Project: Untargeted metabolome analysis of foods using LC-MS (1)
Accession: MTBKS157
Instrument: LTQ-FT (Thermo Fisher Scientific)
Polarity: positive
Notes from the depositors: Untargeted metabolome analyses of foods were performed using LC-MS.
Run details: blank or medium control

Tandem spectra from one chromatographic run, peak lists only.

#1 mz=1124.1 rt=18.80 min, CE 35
picco 398.5: 100 | picco 403.0: 22

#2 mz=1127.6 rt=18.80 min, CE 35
picco 359.4: 39 | picco 894.6: 100 | picco 1072.3: 30 | picco 1125.2: 55

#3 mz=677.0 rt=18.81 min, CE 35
picco 266.0: 45 | picco 478.5: 14 | picco 630.9: 69 | picco 653.9: 100 | picco 659.3: 90

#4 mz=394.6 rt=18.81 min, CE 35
picco 151.0: 10 | picco 201.8: 13 | picco 209.3: 19 | picco 300.3: 49 | picco 347.9: 52 | picco 350.8: 71 | picco 373.9: 38 | picco 376.0: 24 | picco 378.7: 100 | picco 385.8: 60

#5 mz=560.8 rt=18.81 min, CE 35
picco 277.0: 100 | picco 481.1: 50 | picco 518.7: 35 | picco 525.1: 14 | picco 543.6: 66

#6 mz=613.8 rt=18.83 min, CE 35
picco 388.9: 8 | picco 397.0: 28 | picco 473.6: 28 | picco 534.7: 15 | picco 590.7: 100 | picco 595.9: 33

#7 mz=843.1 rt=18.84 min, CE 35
picco 318.5: 100 | picco 346.6: 21 | picco 829.0: 45

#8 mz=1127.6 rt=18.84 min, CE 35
picco 709.9: 100 | picco 872.5: 60

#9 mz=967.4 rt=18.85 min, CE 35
picco 543.5: 100 | picco 725.0: 32

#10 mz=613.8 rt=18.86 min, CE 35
picco 493.7: 96 | picco 571.8: 33 | picco 578.2: 100

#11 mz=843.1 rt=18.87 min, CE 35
picco 823.8: 37 | picco 829.9: 100

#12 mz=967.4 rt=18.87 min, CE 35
picco 590.9: 23 | picco 906.7: 100

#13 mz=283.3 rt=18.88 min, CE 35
picco 83.0: 4 | picco 91.0: 2 | picco 95.1: 12 | picco 97.1: 8 | picco 109.2: 5 | picco 121.0: 3 | picco 123.0: 11 | picco 124.9: 4 | picco 132.9: 14 | picco 137.3: 2 | picco 149.1: 12 | picco 151.0: 21 | picco 155.0: 3 | picco 165.4: 7 | picco 177.1: 12 | picco 180.7: 6 | picco 185.0: 12 | picco 191.3: 2 | picco 195.0: 13 | picco 199.0: 7 | picco 201.2: 12 | picco 223.4: 4 | picco 237.4: 7 | picco 242.0: 6 | picco 247.2: 52 | picco 264.8: 45 | picco 265.4: 100 | picco 267.1: 5

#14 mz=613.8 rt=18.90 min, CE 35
picco 365.4: 24 | picco 518.5: 72 | picco 605.6: 100

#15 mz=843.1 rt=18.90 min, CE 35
picco 235.4: 100 | picco 525.1: 78 | picco 824.7: 22

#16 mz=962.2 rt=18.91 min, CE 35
picco 297.1: 100

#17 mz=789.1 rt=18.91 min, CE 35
picco 698.6: 19 | picco 723.0: 21 | picco 789.5: 100

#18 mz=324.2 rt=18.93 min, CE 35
picco 212.0: 4 | picco 268.2: 100 | picco 282.8: 2

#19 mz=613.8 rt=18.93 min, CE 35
picco 271.5: 100 | picco 567.5: 63 | picco 585.9: 49

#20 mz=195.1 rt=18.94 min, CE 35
picco 89.0: 5 | picco 107.0: 2 | picco 133.0: 17 | picco 138.0: 100 | picco 148.9: 4 | picco 151.2: 1 | picco 152.2: 2 | picco 153.8: 6 | picco 165.2: 1 | picco 177.1: 15

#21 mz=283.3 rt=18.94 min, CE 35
picco 93.1: 2 | picco 95.1: 2 | picco 110.1: 3 | picco 111.2: 5 | picco 121.3: 2 | picco 123.1: 2 | picco 125.1: 6 | picco 129.0: 11 | picco 135.3: 6 | picco 136.8: 2 | picco 149.1: 2 | picco 153.0: 3 | picco 177.1: 5 | picco 184.9: 3 | picco 191.2: 13 | picco 198.2: 2 | picco 199.1: 4 | picco 213.2: 2 | picco 214.9: 2 | picco 223.3: 3 | picco 225.3: 2 | picco 236.9: 2 | picco 240.1: 2 | picco 241.2: 5 | picco 247.2: 27 | picco 255.4: 3 | picco 265.3: 100 | picco 267.7: 21 | picco 269.1: 8

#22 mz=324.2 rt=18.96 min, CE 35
picco 212.1: 2 | picco 268.2: 100

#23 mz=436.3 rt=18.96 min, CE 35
picco 167.1: 3 | picco 347.9: 2 | picco 372.6: 2 | picco 390.3: 6 | picco 391.1: 100 | picco 420.1: 1

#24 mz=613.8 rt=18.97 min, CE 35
picco 415.4: 97 | picco 571.5: 100 | picco 597.2: 38

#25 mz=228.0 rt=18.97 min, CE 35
picco 97.1: 1 | picco 101.8: 1 | picco 168.4: 1 | picco 171.3: 3 | picco 180.4: 1 | picco 187.0: 100 | picco 207.5: 4 | picco 209.3: 2 | picco 210.2: 1

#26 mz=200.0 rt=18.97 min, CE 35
picco 81.1: 2 | picco 83.9: 3 | picco 93.4: 4 | picco 97.0: 6 | picco 112.2: 10 | picco 158.8: 100 | picco 176.5: 5

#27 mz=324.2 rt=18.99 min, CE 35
picco 212.1: 2 | picco 268.2: 100

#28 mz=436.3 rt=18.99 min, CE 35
picco 139.0: 4 | picco 241.5: 2 | picco 376.9: 8 | picco 390.6: 20 | picco 391.2: 100 | picco 395.1: 1 | picco 417.9: 6 | picco 419.1: 9

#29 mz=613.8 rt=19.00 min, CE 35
picco 473.6: 100 | picco 532.2: 14 | picco 567.9: 78

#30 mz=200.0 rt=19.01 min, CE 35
picco 82.9: 6 | picco 92.8: 8 | picco 115.1: 4 | picco 116.1: 4 | picco 122.0: 2 | picco 156.2: 3 | picco 159.0: 100 | picco 177.1: 2 | picco 182.2: 9
